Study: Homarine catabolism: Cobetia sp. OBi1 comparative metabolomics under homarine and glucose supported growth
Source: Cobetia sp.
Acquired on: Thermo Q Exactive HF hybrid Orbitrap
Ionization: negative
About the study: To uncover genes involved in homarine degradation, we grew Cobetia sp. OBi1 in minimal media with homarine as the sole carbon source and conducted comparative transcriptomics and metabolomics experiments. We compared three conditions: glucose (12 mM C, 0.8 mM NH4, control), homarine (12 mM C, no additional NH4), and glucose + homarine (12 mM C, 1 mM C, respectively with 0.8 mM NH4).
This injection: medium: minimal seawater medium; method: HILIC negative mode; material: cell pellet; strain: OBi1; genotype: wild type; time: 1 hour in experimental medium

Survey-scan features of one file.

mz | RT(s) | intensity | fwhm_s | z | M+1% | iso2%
538.171 | 276 | 7.0e4 | 20 | - | - | -
198.078 | 276 | 6.4e4 | 6 | - | - | -
185.082 | 276 | 4.6e4 | 5 | - | - | -
135.054 | 276 | 3.3e4 | 8 | - | - | -
110.043 | 276 | 3.0e4 | 17 | - | - | -
533.186 | 277 | 1.5e5 | 18 | - | - | -
147.067 | 277 | 1.1e5 | 14 | - | - | -
448.041 | 277 | 4.2e4 | 14 | - | - | -
185.154 | 277 | 2.9e4 | 23 | - | - | -
312.095 | 278 | 2.2e5 | 25 | - | - | -
138.034 | 278 | 1.3e5 | 24 | - | - | -
288.072 | 278 | 1.3e5 | 31 | - | - | -
477.177 | 278 | 4.8e4 | 27 | - | - | -
227.070 | 278 | 4.0e4 | 9 | - | - | -
218.103 | 279 | 2.8e5 | 67 | 1 | 13 | -
317.080 | 279 | 6.7e4 | 21 | - | - | -
61.027 | 280 | 5.3e4 | 14 | - | - | -
76.987 | 282 | 1.1e5 | 4 | - | - | -
131.035 | 282 | 9.8e4 | 9 | - | - | -
108.019 | 282 | 5.5e4 | 18 | - | - | -
135.067 | 282 | 5.2e4 | 16 | - | - | -
534.190 | 282 | 4.3e4 | 22 | - | - | -
135.043 | 284 | 2.8e5 | 33 | - | - | -
147.044 | 284 | 7.5e4 | 20 | - | - | -
170.996 | 284 | 6.6e4 | 78 | - | - | -
350.072 | 284 | 6.4e4 | 30 | - | - | -
220.998 | 284 | 4.8e4 | 13 | - | - | -
227.071 | 284 | 4.5e4 | 17 | - | - | -
338.037 | 284 | 3.7e4 | 4 | - | - | -
184.062 | 284 | 3.4e4 | 8 | - | - | -
146.035 | 284 | 3.3e4 | 10 | - | - | -
267.093 | 285 | 1.0e5 | 24 | - | - | -
161.064 | 285 | 9.1e4 | 46 | - | - | -
404.034 | 285 | 8.9e4 | 24 | - | - | -
107.933 | 285 | 2.9e4 | 23 | - | - | -
93.008 | 286 | 8.4e4 | 6 | - | - | -
302.066 | 286 | 8.4e4 | 19 | - | - | -
116.024 | 286 | 5.5e4 | 19 | - | - | -
90.009 | 287 | 7.2e4 | 8 | - | - | -
144.056 | 287 | 6.8e4 | 10 | - | - | -
89.013 | 287 | 6.2e4 | 6 | - | - | -
119.060 | 287 | 4.7e4 | 21 | - | - | -
99.044 | 287 | 3.5e4 | 13 | - | - | -
68.024 | 288 | 7.4e4 | 10 | - | - | -
212.132 | 288 | 6.5e4 | 76 | - | - | -
61.027 | 288 | 6.2e4 | 11 | - | - | -
93.019 | 288 | 5.5e4 | 9 | - | - | -
446.153 | 288 | 3.1e4 | 14 | - | - | -
165.074 | 289 | 1.8e5 | 27 | - | - | -
125.899 | 289 | 5.7e4 | 24 | - | - | -
103.014 | 289 | 3.4e4 | 49 | - | - | -
98.966 | 290 | 3.6e4 | 47 | - | - | -
143.071 | 290 | 3.2e4 | 12 | - | - | -
149.076 | 291 | 1.0e5 | 44 | - | - | -
172.007 | 291 | 3.4e4 | 75 | - | - | -
63.961 | 291 | 3.0e4 | 9 | - | - | -
93.000 | 292 | 2.2e5 | 18 | - | - | -
210.059 | 292 | 2.2e5 | 23 | - | - | -
197.042 | 292 | 2.1e5 | 25 | - | - | -
88.039 | 292 | 1.0e5 | 58 | - | - | -
272.078 | 292 | 4.4e4 | 20 | - | - | -
146.096 | 292 | 3.2e4 | 12 | - | - | -
195.906 | 292 | 3.1e4 | 5 | - | - | -
84.008 | 293 | 2.8e5 | 463 | - | - | -
129.091 | 293 | 8.4e4 | 216 | - | - | -
172.121 | 293 | 7.0e4 | 25 | - | - | -
61.017 | 293 | 6.7e4 | 9 | - | - | -
61.004 | 293 | 3.7e4 | 6 | - | - | -
61.002 | 294 | 1.2e5 | 8 | - | - | -
96.008 | 294 | 6.8e4 | 43 | - | - | -
231.044 | 294 | 6.0e4 | 45 | - | - | -
93.020 | 294 | 5.0e4 | 15 | - | - | -
211.277 | 294 | 4.9e4 | 6 | - | - | -
185.056 | 294 | 4.5e4 | 41 | - | - | -
135.054 | 294 | 3.6e4 | 10 | - | - | -
123.008 | 294 | 3.6e4 | 24 | - | - | -
212.018 | 295 | 6.6e4 | 39 | - | - | -
111.936 | 295 | 3.0e4 | 15 | - | - | -
61.027 | 295 | 5.6e4 | 10 | - | - | -
61.998 | 297 | 1.1e5 | 80 | - | - | -
97.998 | 297 | 5.2e4 | 35 | - | - | -
107.037 | 298 | 3.4e4 | 6 | - | - | -
145.051 | 299 | 2.3e5 | 4 | - | - | -
121.051 | 299 | 1.7e5 | 4 | - | - | -
76.987 | 299 | 1.6e5 | 4 | - | - | -
136.051 | 299 | 1.6e5 | 5 | - | - | -
105.045 | 299 | 1.6e5 | 6 | - | - | -
118.040 | 299 | 1.2e5 | 8 | - | - | -
130.040 | 299 | 1.1e5 | 6 | - | - | -
148.051 | 299 | 1.1e5 | 9 | - | - | -
66.009 | 299 | 1.1e5 | 4 | - | - | -
159.067 | 299 | 1.0e5 | 4 | - | - | -
157.051 | 299 | 9.8e4 | 5 | - | - | -
95.983 | 299 | 9.1e4 | 34 | - | - | -
69.008 | 299 | 8.8e4 | 9 | - | - | -
171.067 | 299 | 8.1e4 | 9 | - | - | -
255.099 | 299 | 7.5e4 | 20 | - | - | -
146.071 | 299 | 6.6e4 | 7 | - | - | -
144.056 | 299 | 6.1e4 | 6 | - | - | -
227.068 | 299 | 4.6e4 | 14 | - | - | -
94.997 | 299 | 4.2e4 | 18 | - | - | -
119.024 | 299 | 3.4e4 | 10 | - | - | -
184.062 | 299 | 3.4e4 | 7 | - | - | -
148.070 | 299 | 3.4e4 | 37 | - | - | -
95.975 | 300 | 1.2e5 | 80 | - | - | -
162.078 | 300 | 5.5e4 | 19 | - | - | -
189.077 | 300 | 4.2e4 | 7 | - | - | -
129.030 | 300 | 3.5e4 | 61 | - | - | -
61.009 | 300 | 3.2e4 | 5 | - | - | -
249.970 | 301 | 7.1e4 | 164 | - | - | -
61.009 | 302 | 3.2e4 | 23 | - | - | -
311.902 | 303 | 3.3e4 | 17 | - | - | -
99.044 | 304 | 3.4e4 | 46 | - | - | -
185.154 | 305 | 2.9e4 | 82 | - | - | -
232.924 | 306 | 1.4e5 | 45 | - | - | -
61.116 | 306 | 1.3e5 | 19 | - | - | -
212.878 | 306 | 5.0e4 | 29 | - | - | -
272.883 | 306 | 4.1e4 | 50 | - | - | -
334.027 | 306 | 4.0e4 | 33 | - | - | -
208.934 | 307 | 5.9e4 | 40 | - | - | -
84.027 | 307 | 3.5e4 | 13 | - | - | -
126.055 | 307 | 3.4e4 | 62 | - | - | -
115.014 | 308 | 3.9e4 | 64 | - | - | -
241.072 | 308 | 3.6e4 | 14 | - | - | -
248.582 | 308 | 3.4e4 | 69 | - | - | -
130.050 | 309 | 8.8e4 | 51 | - | - | -
121.051 | 310 | 2.8e5 | 4 | - | - | -
133.051 | 310 | 2.7e5 | 4 | - | - | -
68.013 | 310 | 2.1e5 | 6 | - | - | -
136.051 | 310 | 2.0e5 | 5 | - | - | -
105.045 | 310 | 2.0e5 | 7 | - | - | -
131.035 | 310 | 1.9e5 | 4 | - | - | -
130.040 | 310 | 1.9e5 | 6 | - | - | -
110.035 | 310 | 1.8e5 | 10 | - | - | -
134.035 | 310 | 1.8e5 | 6 | - | - | -
148.051 | 310 | 1.7e5 | 6 | - | - | -
163.062 | 310 | 1.7e5 | 9 | - | - | -
122.035 | 310 | 1.7e5 | 7 | - | - | -
147.067 | 310 | 1.6e5 | 4 | - | - | -
150.066 | 310 | 1.6e5 | 5 | - | - | -
118.040 | 310 | 1.6e5 | 7 | - | - | -
95.024 | 310 | 1.6e5 | 6 | - | - | -
157.051 | 310 | 1.6e5 | 5 | - | - | -
124.051 | 310 | 1.5e5 | 8 | - | - | -
177.077 | 310 | 1.4e5 | 5 | - | - | -
186.078 | 310 | 1.4e5 | 4 | - | - | -
171.067 | 310 | 1.4e5 | 7 | - | - | -
159.067 | 310 | 1.3e5 | 10 | - | - | -
138.066 | 310 | 1.3e5 | 5 | - | - | -
175.062 | 310 | 1.2e5 | 4 | - | - | -
123.067 | 310 | 1.1e5 | 8 | - | - | -
162.067 | 310 | 1.1e5 | 4 | - | - | -
134.071 | 310 | 1.0e5 | 4 | - | - | -
108.056 | 310 | 9.8e4 | 5 | - | - | -
198.078 | 310 | 9.2e4 | 8 | - | - | -
135.067 | 310 | 9.0e4 | 8 | - | - | -
144.056 | 310 | 8.6e4 | 4 | - | - | -
116.024 | 310 | 8.5e4 | 6 | - | - | -
172.062 | 310 | 8.4e4 | 4 | - | - | -
189.078 | 310 | 7.4e4 | 9 | - | - | -
149.046 | 310 | 7.3e4 | 9 | - | - | -
161.082 | 310 | 6.1e4 | 9 | - | - | -
135.055 | 310 | 6.0e4 | 6 | - | - | -
202.073 | 310 | 5.9e4 | 6 | - | - | -
185.082 | 310 | 5.7e4 | 6 | - | - | -
76.003 | 310 | 5.5e4 | 7 | - | - | -
184.062 | 310 | 5.4e4 | 11 | - | - | -
174.078 | 310 | 5.3e4 | 5 | - | - | -
119.060 | 310 | 5.2e4 | 18 | - | - | -
225.089 | 310 | 5.0e4 | 10 | - | - | -
173.046 | 310 | 4.8e4 | 5 | - | - | -
98.035 | 310 | 4.4e4 | 8 | - | - | -
190.073 | 310 | 4.0e4 | 10 | - | - | -
200.094 | 310 | 4.0e4 | 10 | - | - | -
216.089 | 310 | 3.8e4 | 10 | - | - | -
183.067 | 310 | 3.6e4 | 5 | - | - | -
135.030 | 310 | 3.6e4 | 10 | - | - | -
269.249 | 310 | 3.1e4 | 8 | - | - | -
94.040 | 310 | 3.1e4 | 8 | - | - | -
93.008 | 311 | 1.2e5 | 10 | - | - | -
66.009 | 311 | 1.1e5 | 15 | - | - | -
90.009 | 311 | 1.0e5 | 9 | - | - | -
96.056 | 311 | 8.1e4 | 13 | - | - | -
108.019 | 311 | 7.4e4 | 20 | - | - | -
69.008 | 311 | 7.0e4 | 13 | - | - | -
173.083 | 311 | 6.1e4 | 19 | - | - | -
61.027 | 311 | 4.5e4 | 13 | - | - | -
160.051 | 311 | 4.4e4 | 19 | - | - | -
146.035 | 311 | 4.3e4 | 6 | - | - | -
165.078 | 311 | 3.3e4 | 14 | - | - | -
61.017 | 312 | 5.2e4 | 19 | - | - | -
233.924 | 313 | 3.5e4 | 15 | - | - | -
310.902 | 315 | 1.0e5 | 40 | - | - | -
134.972 | 315 | 3.4e4 | 16 | - | - | -
332.884 | 315 | 3.0e4 | 7 | - | - | -
214.081 | 316 | 1.6e5 | 8 | - | - | -
61.005 | 316 | 5.2e4 | 16 | - | - | -
206.046 | 316 | 3.0e4 | 48 | - | - | -
292.892 | 317 | 7.3e4 | 25 | - | - | -
336.899 | 317 | 5.4e4 | 45 | - | - | -
